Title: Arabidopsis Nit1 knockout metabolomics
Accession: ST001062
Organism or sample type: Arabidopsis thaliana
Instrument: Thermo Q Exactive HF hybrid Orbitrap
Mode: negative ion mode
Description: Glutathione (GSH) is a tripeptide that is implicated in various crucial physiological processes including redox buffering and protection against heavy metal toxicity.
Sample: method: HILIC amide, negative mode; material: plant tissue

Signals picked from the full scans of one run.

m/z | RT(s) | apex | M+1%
91.002 | 243 | 1.8e6 | -
181.071 | 243 | 3.1e5 | -
105.018 | 243 | 2.4e5 | -
147.065 | 244 | 2.7e6 | 8
129.018 | 244 | 1.5e6 | -
187.860 | 244 | 1.1e6 | -
189.857 | 244 | 6.9e5 | -
115.003 | 244 | 9.5e5 | -
104.034 | 244 | 2.3e5 | -
111.008 | 246 | 6.5e5 | -
388.052 | 246 | 4.6e5 | 19
237.044 | 246 | 3.7e5 | -
337.070 | 246 | 3.0e5 | -
385.089 | 246 | 2.7e5 | 20
301.093 | 246 | 2.5e5 | -
387.166 | 246 | 2.4e5 | -
347.099 | 246 | 2.6e6 | 16
142.998 | 246 | 1.4e6 | -
100.932 | 246 | 1.1e6 | -
350.037 | 246 | 1.1e6 | -
364.089 | 246 | 7.0e5 | -
322.093 | 246 | 6.1e5 | 16
387.130 | 246 | 5.1e5 | 22
162.838 | 246 | 3.7e5 | -
177.040 | 247 | 8.9e5 | 7
190.928 | 247 | 2.2e5 | -
146.938 | 248 | 2.2e5 | -
195.033 | 248 | 3.7e5 | 10
85.028 | 250 | 1.3e6 | -
83.013 | 250 | 5.4e5 | -
186.113 | 250 | 4.2e5 | -
351.861 | 250 | 4.1e5 | -
353.858 | 250 | 2.9e5 | -
74.990 | 250 | 2.1e5 | -
315.885 | 250 | 2.5e5 | -
103.002 | 251 | 6.9e5 | -
83.013 | 252 | 2.5e6 | -
253.039 | 252 | 1.3e6 | -
140.985 | 252 | 4.5e5 | -
160.841 | 252 | 4.1e5 | -
169.013 | 252 | 3.5e5 | -
269.030 | 252 | 2.7e5 | -
300.017 | 252 | 2.4e5 | -
581.188 | 252 | 2.2e5 | -
229.071 | 252 | 2.1e5 | -
132.867 | 253 | 1.5e6 | -
134.864 | 253 | 9.2e5 | -
189.076 | 253 | 6.6e5 | -
323.018 | 253 | 5.9e5 | -
345.119 | 253 | 5.3e5 | 17
325.015 | 253 | 2.3e5 | -
142.990 | 253 | 2.2e5 | -
211.028 | 253 | 2.2e5 | -
72.992 | 253 | 3.6e6 | -
147.065 | 253 | 2.0e6 | -
243.051 | 253 | 1.7e6 | 14
309.046 | 253 | 1.7e6 | 13
306.047 | 253 | 1.2e6 | -
114.018 | 253 | 1.1e6 | -
281.052 | 253 | 8.2e5 | -
227.007 | 253 | 7.7e5 | -
151.003 | 253 | 5.5e5 | -
227.019 | 253 | 4.8e5 | -
136.862 | 253 | 4.7e5 | -
254.088 | 253 | 3.9e5 | -
263.041 | 253 | 3.4e5 | -
128.958 | 253 | 3.1e5 | -
385.150 | 253 | 2.7e5 | -
276.036 | 253 | 2.5e5 | -
254.028 | 253 | 5.2e5 | -
154.998 | 253 | 3.6e5 | -
118.021 | 253 | 3.6e5 | -
226.932 | 254 | 6.9e5 | -
228.930 | 254 | 2.4e5 | -
193.023 | 254 | 2.2e5 | -
101.023 | 255 | 2.9e6 | -
99.009 | 255 | 7.1e5 | -
182.969 | 255 | 6.3e5 | -
100.932 | 255 | 1.2e6 | -
176.027 | 255 | 6.6e5 | -
143.030 | 255 | 6.2e5 | -
142.991 | 255 | 6.0e5 | -
68.997 | 255 | 5.0e5 | -
146.017 | 255 | 4.5e5 | -
133.013 | 255 | 3.9e5 | -
135.029 | 255 | 2.6e5 | -
115.002 | 255 | 2.3e6 | -
223.046 | 255 | 1.2e6 | -
238.028 | 255 | 6.6e5 | -
143.003 | 255 | 6.3e5 | -
63.505 | 255 | 5.2e5 | -
293.035 | 255 | 4.6e5 | -
129.044 | 255 | 4.5e5 | -
111.010 | 255 | 3.8e5 | -
174.015 | 255 | 3.4e5 | -
385.052 | 255 | 2.9e5 | -
255.013 | 255 | 2.6e5 | -
73.028 | 256 | 1.8e6 | -
173.049 | 256 | 1.4e6 | -
173.018 | 256 | 1.1e6 | -
183.999 | 256 | 9.1e5 | -
353.052 | 256 | 6.6e5 | -
245.007 | 256 | 5.2e5 | -
142.968 | 256 | 4.7e5 | -
347.006 | 256 | 4.6e5 | -
101.012 | 256 | 4.3e5 | -
99.026 | 256 | 4.1e5 | -
129.046 | 256 | 3.9e5 | -
128.993 | 256 | 3.2e5 | -
60.992 | 256 | 3.1e5 | -
229.056 | 256 | 3.1e5 | -
373.022 | 256 | 3.1e5 | -
297.098 | 256 | 3.0e5 | -
157.013 | 256 | 2.0e5 | -
213.078 | 256 | 4.6e5 | -
99.025 | 256 | 4.4e5 | -
390.037 | 256 | 3.2e5 | -
351.057 | 256 | 2.9e5 | -
100.011 | 257 | 2.3e6 | -
240.996 | 257 | 4.1e5 | -
91.259 | 257 | 3.4e5 | -
189.003 | 257 | 2.9e5 | -
84.016 | 257 | 2.4e5 | -
141.018 | 257 | 2.3e5 | -
215.019 | 257 | 2.2e5 | -
192.022 | 257 | 1.3e6 | -
80.915 | 257 | 9.2e5 | -
254.000 | 257 | 5.6e5 | -
361.151 | 257 | 4.2e5 | -
228.051 | 257 | 3.4e5 | -
173.635 | 257 | 3.4e5 | -
130.997 | 257 | 3.3e5 | -
172.384 | 257 | 2.9e5 | -
238.009 | 257 | 2.9e5 | -
87.007 | 258 | 2.4e6 | -
124.987 | 258 | 2.2e6 | -
159.029 | 258 | 7.0e5 | -
67.018 | 258 | 5.9e5 | -
320.062 | 258 | 4.6e5 | -
299.114 | 258 | 4.3e5 | -
61.986 | 258 | 4.1e5 | -
165.040 | 258 | 2.8e5 | -
101.023 | 258 | 3.1e6 | -
147.029 | 258 | 3.1e6 | -
275.041 | 258 | 1.8e6 | -
287.005 | 258 | 1.6e6 | 10
391.033 | 258 | 1.0e6 | -
63.503 | 258 | 9.5e5 | -
178.815 | 258 | 8.9e5 | -
86.756 | 258 | 8.8e5 | -
127.003 | 258 | 7.1e5 | -
88.987 | 258 | 6.9e5 | -
400.945 | 258 | 5.9e5 | -
837.484 | 258 | 4.8e5 | -
516.152 | 258 | 4.7e5 | -
254.087 | 258 | 4.6e5 | -
325.078 | 258 | 4.5e5 | -
86.758 | 258 | 4.3e5 | -
409.099 | 258 | 4.2e5 | -
217.071 | 258 | 3.9e5 | -
256.971 | 258 | 3.4e5 | -
303.036 | 258 | 3.1e5 | -
290.945 | 258 | 3.1e5 | -
170.993 | 258 | 3.0e5 | -
259.119 | 258 | 7.8e5 | -
176.816 | 258 | 5.3e5 | -
180.812 | 258 | 4.7e5 | -
61.978 | 258 | 4.1e5 | -
227.062 | 258 | 4.0e5 | -
185.008 | 258 | 3.6e5 | -
131.022 | 259 | 4.6e5 | -
99.011 | 260 | 5.4e5 | -
254.092 | 260 | 2.4e5 | -
96.992 | 260 | 2.2e5 | -
220.767 | 260 | 5.2e5 | -
231.810 | 260 | 3.4e5 | -
204.791 | 260 | 2.3e5 | -
143.034 | 261 | 5.4e5 | -
206.789 | 261 | 4.5e5 | -
233.808 | 261 | 2.8e5 | -
272.926 | 261 | 5.4e5 | -
254.934 | 261 | 4.7e5 | -
252.737 | 261 | 2.8e5 | -
375.605 | 261 | 1.4e6 | -
339.093 | 261 | 1.3e6 | -
67.736 | 261 | 1.2e6 | -
68.236 | 261 | 1.1e6 | -
294.688 | 261 | 1.1e6 | -
815.500 | 261 | 9.5e5 | 37
377.603 | 261 | 8.9e5 | -
296.686 | 261 | 8.6e5 | -
485.708 | 261 | 7.1e5 | -
487.706 | 261 | 6.1e5 | -
68.237 | 261 | 6.1e5 | -
67.737 | 261 | 6.0e5 | -
250.739 | 261 | 5.8e5 | -
252.935 | 261 | 5.8e5 | -
272.862 | 261 | 5.5e5 | -
516.151 | 261 | 4.7e5 | 17
298.684 | 261 | 4.5e5 | -
441.758 | 261 | 3.8e5 | -
405.782 | 261 | 3.7e5 | -
292.691 | 261 | 3.4e5 | -
483.710 | 261 | 3.0e5 | -
335.062 | 261 | 3.0e5 | -
371.063 | 261 | 2.4e5 | -
397.808 | 261 | 2.3e5 | -
166.995 | 261 | 2.2e5 | -
288.957 | 262 | 2.1e6 | -
290.955 | 262 | 1.9e6 | -
224.763 | 262 | 1.1e6 | -
373.607 | 262 | 8.7e5 | -
273.030 | 262 | 3.1e5 | -
178.843 | 262 | 3.0e5 | -
403.784 | 262 | 2.9e5 | -
222.764 | 262 | 1.3e6 | -
226.761 | 262 | 2.5e5 | -
119.049 | 262 | 2.4e5 | -
281.944 | 262 | 2.4e5 | -
353.109 | 262 | 2.2e5 | -
135.044 | 263 | 2.2e6 | 9
91.002 | 263 | 1.8e6 | -
295.103 | 263 | 4.3e5 | -
387.130 | 263 | 4.0e5 | -
179.034 | 263 | 2.8e5 | -
114.018 | 263 | 7.9e5 | -
299.114 | 263 | 3.9e5 | -
209.034 | 263 | 2.4e5 | -
173.047 | 263 | 2.3e5 | -
345.119 | 264 | 1.1e6 | 17
163.039 | 264 | 2.1e5 | -
72.992 | 264 | 2.4e6 | -
208.033 | 264 | 2.8e6 | -
147.065 | 264 | 2.0e6 | 7
101.023 | 264 | 1.2e6 | -
399.057 | 264 | 4.1e5 | -
180.812 | 264 | 3.5e5 | -
173.017 | 264 | 3.0e5 | 18
245.007 | 265 | 6.8e5 | -
161.081 | 265 | 3.9e5 | -
161.008 | 265 | 2.6e5 | -
85.028 | 266 | 3.3e6 | -
117.018 | 266 | 2.5e6 | -
87.007 | 266 | 1.3e6 | -
134.046 | 266 | 1.3e6 | -
145.013 | 267 | 1.9e6 | -
149.045 | 267 | 2.3e5 | -
133.049 | 268 | 8.5e5 | -
61.996 | 268 | 2.7e5 | -
163.060 | 268 | 2.4e5 | -
134.046 | 268 | 1.7e6 | 6
521.203 | 268 | 7.0e5 | 26
247.004 | 268 | 2.4e5 | -
72.992 | 268 | 2.1e6 | -
100.932 | 268 | 7.5e5 | -
351.861 | 268 | 3.0e5 | -
134.894 | 268 | 2.2e5 | -
100.003 | 269 | 2.7e6 | -
89.023 | 269 | 1.4e6 | -
133.049 | 269 | 7.1e5 | -
197.807 | 269 | 6.0e5 | -
162.838 | 269 | 5.4e5 | -
195.810 | 269 | 4.1e5 | -
272.026 | 269 | 3.6e5 | -
353.859 | 269 | 3.4e5 | -
315.884 | 269 | 2.6e5 | -
199.804 | 269 | 2.5e5 | -
226.936 | 269 | 2.0e5 | -
87.007 | 269 | 1.1e6 | 3
74.990 | 269 | 2.5e5 | -
160.061 | 271 | 8.6e5 | 5
142.050 | 271 | 6.7e5 | 5
132.867 | 272 | 1.3e6 | -
119.946 | 272 | 2.3e5 | -
263.016 | 273 | 2.1e5 | -
220.061 | 273 | 3.4e5 | 23
100.003 | 274 | 2.3e6 | -
100.932 | 274 | 6.7e5 | -
162.939 | 274 | 4.4e5 | -
195.033 | 274 | 3.7e5 | -
134.864 | 274 | 1.0e6 | -
146.965 | 274 | 7.3e5 | -
160.841 | 274 | 5.9e5 | -
136.862 | 274 | 4.4e5 | -
186.113 | 274 | 2.7e5 | -
382.115 | 275 | 2.2e5 | -
581.188 | 275 | 2.1e5 | 15
91.002 | 275 | 2.0e6 | -
187.860 | 276 | 6.9e5 | -
189.857 | 276 | 4.4e5 | -
190.928 | 276 | 3.0e5 | -
100.003 | 276 | 2.5e6 | -
72.992 | 276 | 2.3e6 | -
147.065 | 276 | 1.4e6 | -
311.135 | 276 | 8.2e5 | 14
323.098 | 276 | 7.0e5 | 12
253.035 | 276 | 3.4e5 | 24
128.958 | 276 | 3.2e5 | -
146.938 | 276 | 3.0e5 | -
223.046 | 276 | 2.3e5 | -
177.040 | 276 | 2.1e5 | -
214.880 | 277 | 4.3e5 | -
211.028 | 277 | 3.1e5 | -
83.013 | 278 | 1.1e6 | -
167.055 | 278 | 9.3e5 | -
137.023 | 278 | 5.1e5 | 7
322.093 | 278 | 4.1e5 | -
338.088 | 278 | 2.8e5 | -
239.077 | 278 | 6.8e5 | 12
359.099 | 279 | 2.7e5 | -
100.932 | 280 | 8.6e5 | -
185.008 | 280 | 2.1e5 | -
147.029 | 281 | 2.3e6 | -
101.023 | 281 | 2.2e6 | -
87.007 | 281 | 1.7e6 | -
73.028 | 281 | 1.3e6 | -
124.987 | 281 | 1.1e6 | -
275.041 | 281 | 9.2e5 | 11
63.503 | 281 | 7.7e5 | -
272.944 | 281 | 5.9e5 | -
88.987 | 281 | 5.9e5 | -
400.945 | 281 | 5.2e5 | -
330.047 | 281 | 4.9e5 | -
63.505 | 281 | 4.0e5 | -
503.196 | 281 | 3.7e5 | -
373.022 | 281 | 3.5e5 | -
166.995 | 281 | 3.5e5 | -
170.993 | 281 | 3.3e5 | -
311.169 | 281 | 3.0e5 | -
749.534 | 281 | 2.9e5 | -
385.151 | 281 | 2.8e5 | -
135.029 | 281 | 2.8e5 | -
331.948 | 281 | 2.7e5 | -
238.009 | 281 | 2.6e5 | -
447.959 | 281 | 2.6e5 | -
255.013 | 281 | 2.5e5 | -
256.970 | 281 | 2.4e5 | -
468.130 | 281 | 2.4e5 | -
517.212 | 281 | 2.3e5 | -
229.054 | 281 | 2.2e5 | -
208.985 | 281 | 2.9e6 | 7
391.033 | 281 | 2.0e6 | -
115.002 | 281 | 1.5e6 | -
132.867 | 281 | 1.5e6 | -
287.004 | 281 | 9.6e5 | 12
116.927 | 281 | 8.1e5 | -
127.003 | 281 | 5.9e5 | -
270.946 | 281 | 5.5e5 | -
86.756 | 281 | 5.4e5 | -
182.969 | 281 | 5.2e5 | -
390.036 | 281 | 5.1e5 | -
68.997 | 281 | 3.8e5 | -
263.056 | 281 | 3.5e5 | -
130.997 | 281 | 3.2e5 | -
86.758 | 281 | 3.0e5 | -
398.219 | 281 | 2.9e5 | -
325.185 | 281 | 2.8e5 | -
320.063 | 281 | 2.7e5 | -
228.929 | 281 | 2.6e5 | -
240.996 | 282 | 3.6e5 | -
303.036 | 282 | 2.4e5 | -
304.068 | 282 | 4.6e5 | -
229.057 | 282 | 2.2e5 | -
155.034 | 282 | 6.8e5 | -
67.018 | 282 | 4.3e5 | -
560.071 | 282 | 2.8e5 | -
290.945 | 282 | 2.3e5 | -
198.007 | 283 | 1.2e6 | -
226.986 | 283 | 5.6e5 | -
254.000 | 283 | 3.7e5 | -
521.203 | 283 | 3.4e5 | 28
130.050 | 283 | 1.9e6 | -
88.039 | 283 | 3.8e5 | -
115.069 | 284 | 1.5e6 | -
213.078 | 284 | 5.1e5 | -
322.078 | 285 | 7.8e5 | -
119.034 | 285 | 5.1e5 | -
347.098 | 285 | 4.3e5 | -
99.009 | 285 | 4.1e5 | -
301.093 | 285 | 3.4e5 | -
330.083 | 285 | 2.8e5 | -
100.003 | 285 | 2.4e6 | -
83.013 | 285 | 2.3e6 | -
100.011 | 285 | 1.0e6 | -
163.024 | 285 | 6.6e5 | -
254.031 | 285 | 3.7e5 | -
253.943 | 285 | 3.3e5 | -
220.061 | 285 | 3.6e5 | -
165.040 | 285 | 2.1e5 | -
162.838 | 286 | 4.4e5 | -
315.885 | 286 | 3.5e5 | -
351.861 | 286 | 3.2e5 | -
353.859 | 286 | 3.1e5 | -
480.101 | 286 | 3.0e5 | -
243.062 | 287 | 1.8e6 | 11
119.034 | 287 | 9.9e5 | -
96.959 | 287 | 8.2e5 | -
258.029 | 287 | 7.8e5 | 8
119.027 | 287 | 5.8e5 | -
319.898 | 287 | 4.2e5 | -
